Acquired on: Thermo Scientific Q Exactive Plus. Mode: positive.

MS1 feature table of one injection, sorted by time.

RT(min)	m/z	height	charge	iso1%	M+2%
4.91	165.055	2.2e6	1	10	-
4.91	183.065	1.4e6	1	10	-
4.91	374.228	5.9e5	1	17	-
4.93	225.124	6.3e5	1	11	-
4.93	326.124	4.7e5	1	16	-
4.95	351.228	1.3e6	1	20	-
4.95	279.144	1.2e6	1	12	-
4.95	327.022	9.3e5	-	-	-
4.95	130.112	8.8e5	-	-	-
4.99	386.228	1.8e6	1	20	-
4.99	352.150	5.7e5	1	16	-
5.02	268.118	1.2e6	1	12	-
5.03	88.076	2.3e6	-	-	-
5.03	295.165	9.9e5	-	-	-
5.03	305.157	9.7e5	1	17	-
5.04	218.139	3.7e6	1	10	-
5.05	346.234	1.0e6	1	18	-
5.06	89.060	1.0e6	-	-	-
5.08	197.129	2.1e6	1	9	-
5.08	241.118	9.3e5	1	11	-
5.08	210.113	6.3e5	1	9	-
5.14	297.155	4.2e6	1	12	2
5.14	89.060	1.7e6	1	5	-
5.14	319.151	1.7e6	1	14	-
5.14	265.155	1.6e6	1	17	-
5.14	180.066	1.2e6	1	10	-
5.14	360.223	1.1e6	1	13	-
5.14	319.137	7.7e5	-	-	-
5.16	295.129	2.4e6	1	15	2
5.17	295.116	7.4e5	-	-	-
5.21	295.165	1.0e6	1	18	-
5.22	241.658	2.6e6	2	22	-
5.22	98.512	1.8e6	-	-	-
5.23	115.095	3.1e6	1	3	-
5.24	298.222	2.8e6	1	13	-
5.24	270.191	2.3e6	1	11	-
5.24	328.160	1.3e6	1	12	-
5.24	356.191	9.5e5	1	14	-
5.24	333.116	6.4e5	-	-	-
5.25	316.223	1.5e6	1	16	-
5.27	247.108	2.2e6	1	13	-
5.28	289.176	6.2e5	1	13	-
5.32	286.176	8.6e5	1	14	-
5.34	208.061	1.6e6	1	10	-
5.34	234.134	1.3e6	1	10	-
5.36	262.119	9.9e5	1	13	-
5.42	295.165	1.3e6	1	14	-
5.43	217.097	3.3e6	1	14	-
5.43	318.202	7.8e5	1	15	-
5.43	323.170	7.1e5	1	13	-
5.43	144.081	5.8e5	-	-	-
5.44	288.192	2.7e6	1	13	-
5.46	359.228	7.2e5	1	14	-
5.47	223.154	5.6e5	1	12	-
5.48	349.183	1.3e6	1	18	-
5.48	298.150	7.2e5	1	12	-
5.49	243.134	1.0e6	1	14	-
5.49	88.076	2.3e6	-	-	-
5.49	328.223	5.4e5	1	19	-
5.50	404.249	8.8e5	1	19	-
5.52	310.176	1.2e6	1	15	-
5.52	307.176	7.4e5	1	16	-
5.53	632.270	4.9e5	1	31	-
5.54	372.186	9.8e5	1	14	-
5.54	334.140	5.0e5	-	-	-
5.56	312.202	2.5e6	1	14	-
5.56	267.144	1.8e6	1	11	-
5.56	239.149	1.0e6	1	11	-
5.56	265.155	8.4e5	1	16	-
5.58	98.512	1.8e6	-	-	-
5.58	345.213	9.8e5	1	14	-
5.59	386.238	3.3e6	1	16	-
5.59	341.181	2.7e6	1	14	-
5.59	394.197	6.1e5	1	20	-
5.59	363.163	4.8e5	1	13	-
5.61	318.202	1.9e6	1	15	-
5.61	332.218	7.8e5	1	16	-
5.62	153.139	1.6e6	1	8	-
5.62	197.128	1.0e6	1	9	-
5.62	136.112	6.5e5	-	-	-
5.63	229.064	5.9e5	1	11	-
5.69	288.192	3.2e6	1	13	2
5.69	256.663	7.4e5	2	28	-
5.70	372.186	1.0e6	1	14	-
5.70	158.097	5.6e5	1	10	-
5.72	314.217	4.0e6	1	14	-
5.72	297.191	1.8e6	1	12	-
5.72	302.208	1.3e6	1	15	4
5.72	342.249	1.0e6	1	18	-
5.74	442.197	8.3e5	1	25	-
5.75	277.158	9.7e5	1	12	-
5.78	266.175	1.1e6	1	16	-
5.80	244.097	7.4e5	1	14	-
5.83	158.118	1.0e6	1	7	-
5.83	367.196	6.5e5	1	16	-
5.84	193.143	8.8e5	1	9	-
5.84	238.201	6.2e5	1	11	-
5.84	347.124	4.9e5	1	19	-
5.86	448.275	7.7e5	1	23	-
5.86	393.209	9.7e5	1	17	-
